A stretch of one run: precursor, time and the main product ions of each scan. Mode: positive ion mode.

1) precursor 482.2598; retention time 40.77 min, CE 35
153.020 (13), 171.036 (100), 257.081 (8), 267.197 (6), 301.944 (8), 303.007 (14), 320.230 (11), 331.795 (9), 332.701 (9), 341.194 (14), 344.954 (6), 359.159 (12), 423.251 (8), 424.373 (10), 446.380 (12), 447.437 (6), 464.274 (79), 465.195 (15)

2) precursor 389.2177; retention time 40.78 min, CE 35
177.147 (8), 209.082 (11), 227.219 (14), 230.868 (6), 268.989 (8), 277.289 (11), 301.141 (11), 316.799 (8), 325.203 (7), 327.208 (42), 335.058 (6), 343.178 (28), 347.146 (15), 353.135 (10), 361.259 (6), 365.421 (6), 371.252 (100), 379.688 (6)

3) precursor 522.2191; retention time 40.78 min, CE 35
162.938 (14), 164.061 (5), 181.062 (100), 307.051 (9), 315.043 (7), 324.171 (10), 324.973 (19), 333.202 (60), 335.037 (5), 343.197 (23), 345.334 (7), 360.029 (15), 389.380 (5), 407.281 (20), 490.325 (4), 503.048 (8), 504.204 (30), 505.179 (6)

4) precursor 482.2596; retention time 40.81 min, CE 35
153.014 (21), 170.983 (100), 283.216 (13), 304.278 (6), 311.000 (8), 329.155 (7), 331.216 (11), 333.269 (18), 339.116 (7), 341.311 (22), 359.195 (18), 401.212 (15), 424.414 (26), 436.475 (12), 445.945 (12), 446.690 (17), 464.252 (85), 465.022 (43)

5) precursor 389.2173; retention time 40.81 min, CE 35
172.957 (7), 180.102 (8), 189.018 (37), 223.133 (6), 227.173 (13), 241.055 (6), 251.120 (6), 290.249 (8), 297.313 (6), 312.900 (6), 315.109 (10), 327.196 (62), 343.276 (34), 345.411 (32), 352.853 (18), 357.270 (11), 371.250 (100), 380.026 (7)

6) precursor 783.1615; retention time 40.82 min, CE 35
287.102 (27), 329.175 (5), 517.087 (7), 535.050 (100), 577.125 (4)

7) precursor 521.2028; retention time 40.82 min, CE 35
163.071 (44), 191.087 (9), 250.973 (12), 255.133 (12), 294.978 (8), 342.827 (14), 344.234 (8), 345.261 (53), 346.208 (10), 359.301 (18), 375.327 (13), 388.828 (8), 407.142 (24), 422.305 (12), 445.815 (17), 477.445 (13), 491.403 (18), 503.220 (100)

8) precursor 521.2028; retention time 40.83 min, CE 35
163.117 (10), 181.142 (100), 307.173 (9), 324.370 (6), 325.168 (24), 333.163 (21), 335.254 (9), 341.978 (6), 342.857 (22), 360.239 (10), 407.349 (44), 503.581 (8), 504.421 (26)

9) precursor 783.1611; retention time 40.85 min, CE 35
287.079 (25), 329.156 (5), 517.120 (7), 535.097 (100)

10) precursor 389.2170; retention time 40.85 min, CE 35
121.014 (11), 194.184 (60), 209.178 (96), 222.117 (46), 226.983 (30), 231.171 (26), 247.196 (16), 267.091 (32), 274.973 (11), 326.727 (41), 329.159 (70), 333.270 (15), 338.990 (16), 343.111 (81), 345.194 (74), 357.019 (18), 362.369 (18), 371.193 (100)

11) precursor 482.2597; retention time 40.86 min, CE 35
152.841 (22), 171.034 (100), 257.037 (10), 260.089 (15), 320.110 (9), 320.723 (10), 331.082 (12), 332.734 (13), 341.378 (11), 359.186 (20), 392.000 (10), 424.247 (29), 439.393 (19), 446.038 (18), 450.526 (9), 459.707 (15), 464.260 (76), 465.187 (30)

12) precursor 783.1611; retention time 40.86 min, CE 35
287.089 (22), 288.073 (18), 329.150 (6), 330.213 (6), 517.116 (5), 518.177 (10), 535.123 (44), 536.098 (100), 560.055 (7), 578.237 (7), 766.119 (12)

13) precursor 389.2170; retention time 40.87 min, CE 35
191.047 (12), 209.201 (8), 210.005 (33), 215.052 (29), 227.835 (23), 229.092 (10), 232.871 (10), 284.207 (31), 286.226 (8), 319.091 (69), 330.405 (10), 331.366 (9), 336.942 (100), 344.210 (13), 354.246 (39), 355.104 (29), 372.249 (99), 380.810 (7)

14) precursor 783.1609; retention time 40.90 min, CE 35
287.083 (28), 329.144 (5), 517.208 (7), 535.129 (100), 577.133 (5)

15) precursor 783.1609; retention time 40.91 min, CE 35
287.064 (29), 288.144 (21), 329.069 (7), 330.118 (8), 517.158 (6), 518.194 (13), 535.205 (55), 536.242 (100), 560.158 (5), 577.424 (4), 578.245 (8), 748.152 (5), 766.219 (11)

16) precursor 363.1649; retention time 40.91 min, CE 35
165.153 (5), 183.004 (39), 200.866 (11), 317.393 (5), 327.189 (4), 345.182 (100), 349.709 (5)

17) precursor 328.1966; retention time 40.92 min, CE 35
311.034 (100)

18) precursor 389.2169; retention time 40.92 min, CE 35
176.805 (7), 227.768 (8), 260.144 (8), 271.056 (13), 284.052 (37), 301.811 (8), 303.976 (16), 325.308 (9), 337.310 (13), 340.394 (8), 344.402 (12), 346.293 (11), 358.067 (11), 359.350 (8), 362.361 (25), 372.127 (100), 373.185 (22), 381.443 (9)

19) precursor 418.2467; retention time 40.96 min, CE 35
365.107 (100), 382.788 (8)

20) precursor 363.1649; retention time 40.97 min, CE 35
182.827 (36), 200.837 (21), 305.255 (4), 345.149 (100)

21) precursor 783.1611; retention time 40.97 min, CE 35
287.097 (27), 288.134 (20), 329.083 (5), 330.224 (6), 518.130 (10), 535.152 (39), 536.088 (100), 560.089 (4), 578.136 (5), 766.114 (10)

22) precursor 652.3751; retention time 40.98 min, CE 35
473.183 (100)

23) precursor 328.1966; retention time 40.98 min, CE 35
311.107 (100)

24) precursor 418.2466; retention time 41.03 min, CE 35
365.074 (100)

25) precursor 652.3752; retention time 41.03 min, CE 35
473.173 (100)

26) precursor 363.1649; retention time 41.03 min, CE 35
165.097 (4), 182.890 (36), 200.879 (13), 327.223 (9), 335.339 (6), 345.127 (100)

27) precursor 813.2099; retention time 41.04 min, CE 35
271.177 (77), 433.091 (97), 519.227 (10), 565.105 (6), 595.143 (13), 637.093 (7), 651.081 (8), 681.188 (100), 727.032 (12)

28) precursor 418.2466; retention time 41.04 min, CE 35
365.082 (6), 366.094 (100), 383.182 (4), 383.969 (6), 401.227 (5)

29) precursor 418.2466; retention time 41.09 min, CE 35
365.072 (100), 382.699 (7)

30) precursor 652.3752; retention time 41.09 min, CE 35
472.711 (9), 473.328 (100)

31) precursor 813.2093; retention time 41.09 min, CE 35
271.110 (72), 433.093 (100), 519.113 (12), 565.214 (7), 595.149 (13), 637.182 (7), 651.156 (7), 681.128 (100), 727.186 (12)

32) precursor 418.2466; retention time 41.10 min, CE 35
365.443 (14), 366.121 (100), 383.259 (6), 383.910 (4), 401.291 (4)

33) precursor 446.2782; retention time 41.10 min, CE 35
146.988 (8), 365.082 (100)

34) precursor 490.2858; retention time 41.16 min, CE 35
455.154 (6), 473.173 (100)

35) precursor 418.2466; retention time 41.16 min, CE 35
366.111 (100)

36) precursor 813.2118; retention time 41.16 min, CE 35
271.097 (75), 317.172 (6), 433.136 (96), 519.209 (11), 565.119 (39), 595.091 (11), 637.186 (9), 651.211 (8), 681.129 (100), 727.151 (12)

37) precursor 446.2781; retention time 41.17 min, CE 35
147.034 (6), 234.964 (4), 365.082 (100)

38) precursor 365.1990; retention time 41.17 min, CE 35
145.028 (12), 146.932 (100), 189.059 (18), 191.007 (24), 233.038 (5), 235.023 (31), 277.030 (12), 321.102 (4)

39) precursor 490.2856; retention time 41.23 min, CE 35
455.156 (6), 473.140 (100)

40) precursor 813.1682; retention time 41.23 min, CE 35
271.058 (22), 317.073 (17), 359.154 (6), 433.119 (26), 547.119 (8), 565.109 (100), 607.054 (4), 681.162 (25), 795.096 (6)

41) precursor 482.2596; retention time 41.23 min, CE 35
152.959 (8), 160.117 (5), 169.100 (8), 171.027 (19), 226.971 (10), 328.277 (6), 332.165 (14), 332.979 (11), 345.251 (11), 351.169 (5), 398.676 (6), 420.295 (5), 421.018 (7), 436.437 (13), 446.276 (14), 459.773 (5), 464.237 (100), 464.862 (79)

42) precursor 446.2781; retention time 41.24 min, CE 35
147.029 (6), 235.076 (4), 365.047 (100)

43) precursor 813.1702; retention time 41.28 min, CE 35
271.113 (7), 317.087 (18), 359.171 (6), 433.095 (9), 547.249 (7), 565.112 (100), 607.018 (5), 681.229 (8), 795.174 (5)

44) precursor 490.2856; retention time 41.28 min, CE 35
455.140 (6), 473.167 (100)

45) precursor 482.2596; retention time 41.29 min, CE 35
171.096 (15), 239.050 (5), 283.108 (5), 285.050 (11), 296.904 (5), 302.764 (9), 312.756 (4), 327.082 (5), 349.923 (7), 409.813 (5), 418.125 (5), 422.227 (4), 443.898 (5), 446.675 (6), 464.249 (100), 465.061 (49), 473.278 (9)

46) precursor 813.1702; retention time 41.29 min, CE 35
271.094 (17), 272.115 (16), 317.114 (14), 318.192 (10), 359.244 (6), 360.212 (5), 433.147 (24), 434.230 (22), 547.232 (4), 548.193 (13), 565.059 (33), 566.187 (100), 590.107 (5), 608.102 (7), 681.201 (12), 682.176 (37), 728.088 (6), 795.974 (13)

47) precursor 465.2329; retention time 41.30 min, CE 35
260.921 (6), 301.078 (9), 302.165 (15), 303.232 (71), 315.184 (7), 321.284 (7), 327.223 (7), 332.962 (7), 345.041 (5), 378.830 (6), 421.086 (10), 422.204 (13), 423.226 (26), 429.083 (10), 443.034 (7), 447.135 (100), 448.890 (6), 456.259 (5)

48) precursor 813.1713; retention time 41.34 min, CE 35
317.120 (18), 359.223 (6), 433.226 (6), 547.186 (8), 565.087 (100), 607.064 (5), 681.120 (6), 795.084 (6)

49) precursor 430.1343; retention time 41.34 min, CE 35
151.063 (7), 215.791 (6), 249.134 (8), 252.085 (7), 267.251 (17), 295.364 (11), 327.118 (6), 330.162 (11), 332.300 (10), 342.164 (10), 358.216 (7), 371.135 (10), 377.097 (6), 386.306 (19), 394.935 (100), 411.321 (38), 412.289 (39), 413.136 (34)

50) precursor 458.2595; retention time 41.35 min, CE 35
279.097 (100)

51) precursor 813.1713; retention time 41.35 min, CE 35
271.072 (12), 272.090 (6), 317.153 (19), 318.208 (15), 359.121 (8), 360.131 (9), 433.154 (12), 434.261 (8), 547.383 (10), 548.242 (11), 565.259 (52), 566.234 (100), 590.256 (5), 608.137 (10), 681.144 (9), 682.152 (19), 778.055 (4), 796.095 (10)

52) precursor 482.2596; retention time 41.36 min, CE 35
153.021 (4), 210.243 (6), 303.372 (13), 318.990 (4), 350.214 (17), 351.702 (6), 397.373 (7), 419.094 (4), 434.189 (5), 436.951 (9), 446.519 (13), 447.409 (5), 451.488 (8), 464.302 (100), 465.168 (32), 473.116 (9)

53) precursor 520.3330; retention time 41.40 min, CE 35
503.189 (100)

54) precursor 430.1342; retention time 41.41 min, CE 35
358.936 (4), 377.132 (16), 394.448 (20), 395.117 (100), 412.151 (10), 412.812 (54)

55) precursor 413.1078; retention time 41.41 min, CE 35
185.011 (16), 190.235 (24), 203.192 (25), 229.136 (16), 233.264 (21), 251.128 (17), 274.176 (13), 280.219 (17), 339.322 (14), 341.273 (16), 350.206 (18), 354.392 (16), 367.114 (14), 380.900 (29), 389.670 (31), 393.960 (45), 395.048 (100), 399.031 (45)

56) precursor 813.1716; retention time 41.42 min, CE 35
271.071 (11), 272.198 (4), 317.065 (21), 318.203 (20), 359.136 (7), 360.134 (7), 433.162 (8), 434.182 (6), 547.144 (8), 548.166 (16), 565.148 (49), 566.057 (100), 590.266 (5), 608.074 (7), 681.056 (8), 682.147 (11), 795.502 (6), 796.205 (9)

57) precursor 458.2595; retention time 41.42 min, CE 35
279.133 (100)

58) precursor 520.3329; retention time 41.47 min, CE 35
503.245 (100)

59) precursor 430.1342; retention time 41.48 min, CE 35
377.084 (15), 394.901 (100), 412.213 (11), 412.962 (45)

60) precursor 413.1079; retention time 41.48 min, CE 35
182.953 (5), 207.055 (8), 233.118 (5), 251.162 (25), 291.221 (5), 313.125 (5), 334.942 (6), 340.408 (9), 353.339 (8), 354.857 (9), 358.895 (9), 369.417 (19), 377.251 (7), 383.234 (8), 389.925 (11), 394.262 (45), 395.160 (100), 398.296 (12)

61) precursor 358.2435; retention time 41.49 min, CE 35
341.108 (100)

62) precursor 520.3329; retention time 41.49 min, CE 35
504.196 (100)

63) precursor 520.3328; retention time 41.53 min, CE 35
503.247 (100)

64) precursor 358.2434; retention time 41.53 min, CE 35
341.155 (100)

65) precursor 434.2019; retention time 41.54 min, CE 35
132.960 (14), 171.096 (8), 189.092 (23), 200.992 (22), 207.141 (7), 219.008 (25), 236.864 (7), 240.911 (15), 254.102 (7), 254.933 (73), 257.764 (7), 258.760 (67), 276.988 (9), 284.994 (96), 294.246 (19), 294.987 (100), 302.116 (10), 416.468 (23)

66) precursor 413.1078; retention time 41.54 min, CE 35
123.075 (13), 131.172 (8), 159.176 (8), 227.183 (9), 249.140 (7), 251.054 (13), 267.181 (14), 283.061 (7), 295.934 (11), 334.374 (7), 348.943 (7), 352.399 (8), 366.896 (10), 368.336 (17), 376.170 (8), 394.246 (44), 395.235 (100), 396.038 (22)

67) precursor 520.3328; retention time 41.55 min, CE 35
504.201 (100)

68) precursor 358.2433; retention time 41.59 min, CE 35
341.159 (100)

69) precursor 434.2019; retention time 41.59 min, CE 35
132.915 (17), 150.120 (8), 162.814 (9), 171.000 (9), 189.076 (27), 201.131 (23), 206.997 (7), 218.989 (23), 240.982 (12), 254.271 (9), 254.962 (80), 257.878 (11), 258.724 (74), 276.949 (8), 285.067 (96), 294.269 (16), 295.043 (100), 302.086 (15)

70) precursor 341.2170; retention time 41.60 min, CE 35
103.041 (50), 133.056 (44), 146.948 (100), 177.005 (42), 190.906 (14), 207.017 (30), 207.988 (37), 221.045 (16), 234.992 (8), 253.169 (27), 264.961 (6), 297.100 (18), 322.961 (9)

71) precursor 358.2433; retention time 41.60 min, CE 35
340.940 (7), 342.216 (100)

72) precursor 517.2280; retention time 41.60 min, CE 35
223.169 (7), 355.276 (6), 385.182 (100), 499.250 (5)

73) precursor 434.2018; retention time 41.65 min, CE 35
132.942 (17), 171.122 (11), 189.081 (30), 201.007 (22), 206.957 (11), 218.954 (30), 240.856 (14), 254.250 (18), 254.929 (71), 258.721 (83), 284.880 (96), 295.108 (100), 302.148 (11), 380.067 (23), 381.046 (13), 397.798 (36), 398.887 (12), 416.675 (19)

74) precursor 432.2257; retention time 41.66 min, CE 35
169.181 (7), 269.857 (5), 289.940 (6), 315.344 (7), 324.175 (6), 354.129 (6), 369.405 (5), 378.393 (7), 379.107 (66), 386.754 (8), 388.094 (7), 396.297 (30), 397.013 (100), 414.277 (23), 415.267 (27)

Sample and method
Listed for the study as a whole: Petroselinum crispum, blank sample
Mass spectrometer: LTQ-FT (Thermo Fisher Scientific)
Sample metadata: tissue: shoot; cultivar: Paramount; treatment: greenhouse grown, 34S labeled; organism: Petroselinum crispum
Dataset: LC-MS analysis of parsley
Accession: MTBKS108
